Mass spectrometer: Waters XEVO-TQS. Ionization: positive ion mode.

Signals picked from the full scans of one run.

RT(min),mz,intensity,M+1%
7.44,694.692,2.7e7,-
7.44,832.562,2.7e7,-
7.48,240.074,2.9e7,-
7.48,715.942,2.7e7,-
7.50,686.435,2.9e7,-
7.50,832.690,2.9e7,-
7.52,832.626,2.9e7,-
7.52,535.885,2.6e7,-
7.54,715.686,2.9e7,-
7.54,612.377,2.6e7,-
7.56,535.757,2.7e7,-
7.58,832.434,2.8e7,-
7.58,832.498,2.7e7,-
7.63,459.775,2.7e7,-
7.65,715.622,2.8e7,-
7.67,832.242,3.1e7,-
7.67,832.562,2.9e7,-
7.67,760.299,2.6e7,-
7.73,833.010,2.9e7,-
7.73,535.885,2.9e7,-
7.79,831.602,2.9e7,-
7.79,515.850,2.8e7,-
7.79,694.756,2.6e7,-
7.81,715.942,2.8e7,-
7.81,609.433,2.8e7,-
7.86,535.821,2.9e7,-
7.92,408.693,2.9e7,-
7.92,536.205,2.5e7,-
7.98,536.141,3.0e7,-
8.00,833.010,2.9e7,-
8.00,831.602,2.6e7,-
8.05,240.266,2.8e7,-
8.07,832.626,2.9e7,-
8.09,686.435,3.0e7,-
8.11,240.074,2.9e7,-
8.13,303.644,4.2e7,-
8.15,535.693,2.7e7,-
8.19,715.878,3.1e7,-
8.19,535.885,3.0e7,-
8.19,694.756,2.7e7,-
8.21,832.946,3.1e7,-
8.21,362.666,3.0e7,-
8.21,716.006,3.0e7,-
8.21,609.433,2.9e7,-
8.21,715.750,2.9e7,-
8.26,831.602,2.8e7,-
8.28,832.690,2.7e7,-
8.28,833.906,2.6e7,-
8.30,536.013,2.9e7,-
8.32,833.074,3.0e7,-
8.32,760.299,2.7e7,-
8.34,409.461,3.5e7,-
8.36,832.562,2.9e7,-
8.36,832.498,2.7e7,-
8.38,715.942,2.9e7,-
8.38,240.266,2.8e7,-
8.40,760.235,3.2e7,-
8.40,715.750,3.1e7,-
8.49,832.434,2.6e7,-
8.53,694.692,2.8e7,-
8.59,240.394,2.6e7,-
8.61,715.622,3.0e7,-
8.61,535.757,2.8e7,-
8.62,686.435,2.9e7,-
8.62,686.499,2.6e7,-
8.64,736.617,2.8e7,-
8.66,832.946,3.1e7,-
8.68,716.006,2.8e7,-
8.70,832.754,3.0e7,-
8.70,408.693,2.7e7,-
8.74,831.602,2.9e7,-
8.78,609.433,2.7e7,-
8.83,240.266,3.0e7,-
8.83,833.074,2.7e7,-
8.85,536.205,2.8e7,-
8.85,832.498,2.8e7,-
8.89,712.550,2.7e7,-
8.95,535.757,2.8e7,-
8.97,686.435,2.6e7,-
8.99,535.885,2.8e7,-
9.01,715.814,2.8e7,-
9.02,715.942,2.7e7,-
9.04,716.134,2.7e7,-
9.10,833.138,2.7e7,-
9.16,535.821,2.8e7,-
9.16,459.775,2.7e7,-
9.23,833.010,3.1e7,-
9.25,686.435,2.7e7,-
9.25,240.010,2.6e7,-
9.27,832.626,3.1e7,-
9.27,694.756,2.6e7,-
9.29,832.498,3.0e7,-
9.29,832.882,2.9e7,-
9.29,832.562,2.8e7,-
9.31,515.850,2.7e7,-
9.31,536.205,2.7e7,-
9.35,712.550,3.0e7,-
9.41,832.690,2.9e7,-
9.42,716.006,2.9e7,-
9.42,240.074,2.9e7,-
9.44,240.266,2.8e7,-
9.46,737.257,2.7e7,-
9.48,686.435,2.8e7,-
9.52,536.141,3.1e7,-
9.52,832.498,2.9e7,-
9.52,736.617,2.8e7,-
9.54,715.878,3.0e7,-
9.58,832.626,2.6e7,-
9.63,832.434,2.5e7,-
9.65,515.850,3.0e7,-
9.73,833.074,2.8e7,-
9.73,716.070,2.7e7,-
9.75,240.138,3.0e7,-
9.75,240.074,2.7e7,-
9.94,459.775,2.8e7,-
